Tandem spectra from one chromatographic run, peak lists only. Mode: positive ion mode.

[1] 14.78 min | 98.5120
>40%: m/z 96.009	87.004
10-40%: m/z 97.008	86.007	77.999
<10%: m/z 95.009	88.007	83.001	79.000	77.002

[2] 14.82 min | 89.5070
>40%: m/z 87.005
10-40%: m/z 78.000
<10%: m/z 86.006	82.998

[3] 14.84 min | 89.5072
>40%: m/z 87.004
10-40%: m/z 78.000
<10%: m/z 86.006	82.999

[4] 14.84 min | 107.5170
>40%: m/z 96.010	93.011	91.059	86.006	77.002
10-40%: m/z 100.013

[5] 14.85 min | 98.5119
>40%: m/z 96.009	87.004
10-40%: m/z 77.999
<10%: m/z 97.008	95.011	88.954	88.006	86.007	82.997

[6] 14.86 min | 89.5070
>40%: m/z 87.004
10-40%: m/z 86.007	77.999
<10%: m/z 82.996

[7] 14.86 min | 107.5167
>40%: m/z 103.019	86.009	82.000
10-40%: m/z 99.010	84.958	74.946

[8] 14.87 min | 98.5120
>40%: m/z 96.010	87.004
10-40%: m/z 86.007	77.999
<10%: m/z 97.012	95.012

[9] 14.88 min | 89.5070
>40%: m/z 87.005
10-40%: m/z 78.000
<10%: m/z 86.007

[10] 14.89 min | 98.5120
>40%: m/z 96.009	87.005
10-40%: m/z 77.999
<10%: m/z 95.011	86.006	82.995

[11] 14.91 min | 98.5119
>40%: m/z 96.010	87.005
10-40%: m/z 86.006	77.999
<10%: m/z 97.007	95.012	90.009	88.009

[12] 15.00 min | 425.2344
>40%: m/z 425.235
10-40%: m/z 423.221	378.176	284.935	142.951	132.958
<10%: m/z 400.786	398.881	398.700	385.200	379.198	373.776	355.187	342.883	318.790	317.880	307.816	304.916	280.815	275.866	203.013	194.005	190.055	189.911	186.904	184.055	174.985	160.991	155.984	150.968	139.983	134.990	131.950	129.000	103.915	81.071

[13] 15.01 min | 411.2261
>40%: m/z 409.265	409.202	401.353	398.818	384.875	369.862	361.430	355.195	340.859	327.154	310.162	280.872	204.885	147.988	132.960	101.978
10-40%: m/z 381.081	371.195	358.970	354.904	353.172	348.950	344.057	323.754	321.792	273.830	269.850	260.889	240.077	218.024	201.920	198.859	186.016	146.002	102.092	98.951

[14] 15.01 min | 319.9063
>40%: m/z 295.890	267.895
10-40%: m/z 299.133	297.883	296.901	294.902	290.902	277.873	276.894	259.865	246.874	238.917	237.884	231.873	219.868	208.874	205.887	200.861	190.967	180.886	175.026	117.987	97.102
<10%: m/z 266.890	255.064	246.225	238.943	214.893	212.950	208.945	204.883	192.883	187.881	163.888	144.995	116.960

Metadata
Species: Mus musculus
Acquired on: maXis
Preparation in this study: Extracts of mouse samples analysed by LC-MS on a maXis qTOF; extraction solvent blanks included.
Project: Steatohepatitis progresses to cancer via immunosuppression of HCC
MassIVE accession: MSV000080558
